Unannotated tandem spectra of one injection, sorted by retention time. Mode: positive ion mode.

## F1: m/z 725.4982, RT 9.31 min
strong (>30%): 725.4964
medium (5-30%): 233.1746
weak (<5%): 108.0846 117.0909 174.0714 175.1313 380.2505 389.2522 438.2881 447.2883 467.3129 496.3324 525.3515 563.3830

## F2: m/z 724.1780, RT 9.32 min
strong (>30%): 99.0792 115.0757 117.0905 175.1357 337.1088 389.2527 409.2727 409.7686 438.2916 447.2970 467.3178 496.3298 525.3565 621.4186

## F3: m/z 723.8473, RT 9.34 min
strong (>30%): 108.0870 115.0742 117.0904 175.1371 233.1742 380.2486 409.2639 438.2858 447.2936 467.3084 496.3286 496.8439 505.3294 679.4677

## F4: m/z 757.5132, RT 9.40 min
strong (>30%): 757.5204
medium (5-30%): 756.5107
weak (<5%): 757.9135

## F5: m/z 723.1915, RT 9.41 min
strong (>30%): 117.0917 157.1184 175.1335 351.2256 389.2512 409.2710 438.2829 438.7783 447.2975 467.3058 467.8062 496.3268 505.3406 679.4546

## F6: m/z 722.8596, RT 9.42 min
strong (>30%): 117.0904 137.1073 175.1332 233.1741 380.2510 409.2625 438.2892 438.7901 447.2949 467.3146 467.8097 496.3238 554.8839 679.4527

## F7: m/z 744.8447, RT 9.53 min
strong (>30%): 744.8433
medium (5-30%): 115.0753 233.1779 409.2671 496.3349 505.3377
weak (<5%): 319.1771 389.2510 438.2871 447.2842 679.4474 725.8411

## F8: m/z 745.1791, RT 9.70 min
strong (>30%): 745.1766
weak (<5%): 108.0853 115.0758 351.2219 389.2473 409.2668 438.2804 438.7866 467.3105 496.3327 505.3367 554.3659 679.4509 737.5007

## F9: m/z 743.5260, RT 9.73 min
strong (>30%): 117.0934 290.1561 322.2075 365.1461 380.2475 389.2542 409.2766 438.7920 467.3047 496.3325 554.8782 563.3757 679.4523 737.4971

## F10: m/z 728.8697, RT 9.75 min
strong (>30%): 108.0857 115.0770 117.0901 137.1064 157.1241 175.1312 389.2542 447.2934 505.3380 679.4642 725.4937 725.8303 726.1675 726.4985

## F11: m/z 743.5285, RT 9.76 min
strong (>30%): 115.0740 117.0916 175.1329 232.1124 262.1305 380.2547 389.2527 409.2672 438.2904 439.2949 467.3078 525.3505 554.3776 679.4572

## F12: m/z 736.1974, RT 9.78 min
strong (>30%): 117.0906 186.1239 380.2455 409.2668 409.7667 438.2896 438.7892 447.2935 467.3098 467.8114 496.3293 496.8330 525.3497 554.3721

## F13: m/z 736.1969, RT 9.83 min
strong (>30%): 117.0909 380.2446 389.2509 409.2686 438.2880 447.2923 467.3093 467.8098 496.3315 496.8332 505.3372 525.3516 554.3720 583.3874

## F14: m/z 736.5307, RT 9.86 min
strong (>30%): 117.0910 380.2465 389.2540 409.2672 438.2887 438.7901 447.2939 467.3097 496.3303 496.8293 505.3376 525.3538 554.3710 563.3766

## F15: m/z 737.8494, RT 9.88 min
strong (>30%): 117.0914 380.2448 389.2513 409.2686 438.2890 438.7893 447.2919 467.3068 467.8134 496.3294 496.8308 525.3498 525.8524 554.3681

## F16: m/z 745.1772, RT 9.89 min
strong (>30%): 745.1771
weak (<5%): 99.0812 117.0904 232.1144 380.2426 389.2569 409.2673 438.2864 447.2970 467.3145 496.3271 505.3274 525.3495 679.4597

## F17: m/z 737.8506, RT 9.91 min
strong (>30%): 117.0903 175.1340 380.2456 389.2514 409.2683 438.2889 438.7896 447.2921 467.3097 467.8109 496.3282 496.8326 525.3538 554.3745

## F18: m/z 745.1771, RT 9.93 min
strong (>30%): 745.1788
weak (<5%): 117.0916 380.2474 409.2693 438.2885 467.3079 467.8097 496.3313 505.3334 525.3502 554.3733 621.4159 679.4648 737.5079

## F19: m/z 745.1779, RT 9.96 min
strong (>30%): 745.1765
weak (<5%): 115.0751 175.1323 233.1767 380.2465 389.2522 438.2906 447.2955 467.3079 554.3757 583.3920 679.4630 680.4628 737.5068

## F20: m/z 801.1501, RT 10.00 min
strong (>30%): 744.8406 745.1759 745.5126 745.8496
medium (5-30%): 746.1844
weak (<5%): 190.9027 745.4028 746.5255

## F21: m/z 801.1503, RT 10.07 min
strong (>30%): 744.8421 745.1780 745.5129 745.8472
medium (5-30%): 746.1856
weak (<5%): 417.2484 745.2921 746.8468

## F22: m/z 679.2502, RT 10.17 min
strong (>30%): 337.1046 365.1353
medium (5-30%): 270.8656 338.1108 366.1410 677.4095
weak (<5%): 115.9635 288.8797 381.3855

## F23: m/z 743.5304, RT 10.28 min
strong (>30%): 115.0744 117.0901 157.1208 175.1339 203.0945 233.1720 261.1336 351.2308 621.4204
medium (5-30%): 108.0867 204.0917 232.1154 438.2859 505.3348

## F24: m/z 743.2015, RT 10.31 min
strong (>30%): 108.0862 117.0900 157.1224 175.1346 203.0937 467.8090 496.3289 525.3571
medium (5-30%): 99.0814 233.1782 467.3163 563.3826 641.4406 664.0331

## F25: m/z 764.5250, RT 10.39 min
strong (>30%): 764.5261
medium (5-30%): 203.0954 389.2572 467.3004
weak (<5%): 174.0683 563.3781

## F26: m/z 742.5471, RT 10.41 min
strong (>30%): 108.0866 117.0913 175.1313
medium (5-30%): 99.0815 115.0748 203.0936 233.1741 291.2225 337.1080 389.2610 410.2671 438.2976 467.3105 496.3276

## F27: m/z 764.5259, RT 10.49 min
strong (>30%): 764.5261
medium (5-30%): 380.2451
weak (<5%): 117.0912 204.0868 232.1148 233.1075 331.2088 409.2700 438.2893 447.2925 467.3080 467.8197 496.8214 525.3475

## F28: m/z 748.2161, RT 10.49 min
strong (>30%): 108.0855 117.0899 157.1212 744.8455 745.1765 745.5150
medium (5-30%): 137.1057 166.1280 175.1322 233.1728 621.4160 679.4698 737.4985 745.8411

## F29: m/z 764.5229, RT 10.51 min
strong (>30%): 764.5253
medium (5-30%): 467.3046
weak (<5%): 175.1331 203.0946 233.1149 233.1768 261.1331 409.2714 409.7697 438.2846 447.2988 496.3208 554.3694 621.4243

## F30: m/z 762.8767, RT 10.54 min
strong (>30%): 99.0791 117.0905 175.1339 232.1157 380.2378 389.2554 409.2695 438.2872 447.2951 467.3127 496.3257 496.8338 505.3369 737.5013

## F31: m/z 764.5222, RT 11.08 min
strong (>30%): 764.5236
medium (5-30%): 108.0846 117.0914 175.1344 203.0955 438.2876 621.4194

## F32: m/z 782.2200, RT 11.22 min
strong (>30%): 117.0890 261.1353 380.2430 389.2505 409.2711 438.2884 438.7862 447.2926 467.3021 467.8109 496.3296 525.3521 563.3846 612.4105

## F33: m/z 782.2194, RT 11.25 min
strong (>30%): 203.0962 232.1128 389.2504 409.2671 438.2899 447.2956 467.3109 496.3305 505.3412 525.3550 525.8545 583.3962 679.4625 737.5053

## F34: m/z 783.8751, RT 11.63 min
strong (>30%): 783.8720
weak (<5%): 99.0780 351.2275 389.2560 409.2679 409.7719 438.2906 447.2930 496.3313 526.3488 563.3737 583.9129 679.4667 737.5090

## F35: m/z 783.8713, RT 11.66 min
strong (>30%): 783.8724
medium (5-30%): 409.2730 438.2892 467.3092 467.8144

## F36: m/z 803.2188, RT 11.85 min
strong (>30%): 803.2180
medium (5-30%): 409.2664 438.2885 496.3267 525.3591 554.3724 670.4610
weak (<5%): 351.2257 525.8438

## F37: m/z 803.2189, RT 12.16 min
strong (>30%): 803.2198
medium (5-30%): 226.9520
weak (<5%): 158.9662 409.2596 438.2901 438.7892 467.3102 496.3223 525.3497 525.8551 554.3701 583.8956 679.4579 795.5500

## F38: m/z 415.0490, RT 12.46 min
strong (>30%): 105.0331 149.0602 283.0271
medium (5-30%): 150.0631 150.9832 168.9944 195.0115 212.9852 230.9962 239.0007 265.0172
weak (<5%): 176.9989 257.0100 284.0287

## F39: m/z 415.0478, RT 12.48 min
strong (>30%): 149.0605 283.0280
medium (5-30%): 105.0329 150.0625 150.9841 168.9931 177.0017 195.0108 212.9864 220.9907 230.9953 239.0009 257.0119 265.0128

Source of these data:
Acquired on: maXis
Sample: run type: blank; method: C18 RP-UPLC maXis Impact positive mode
MassIVE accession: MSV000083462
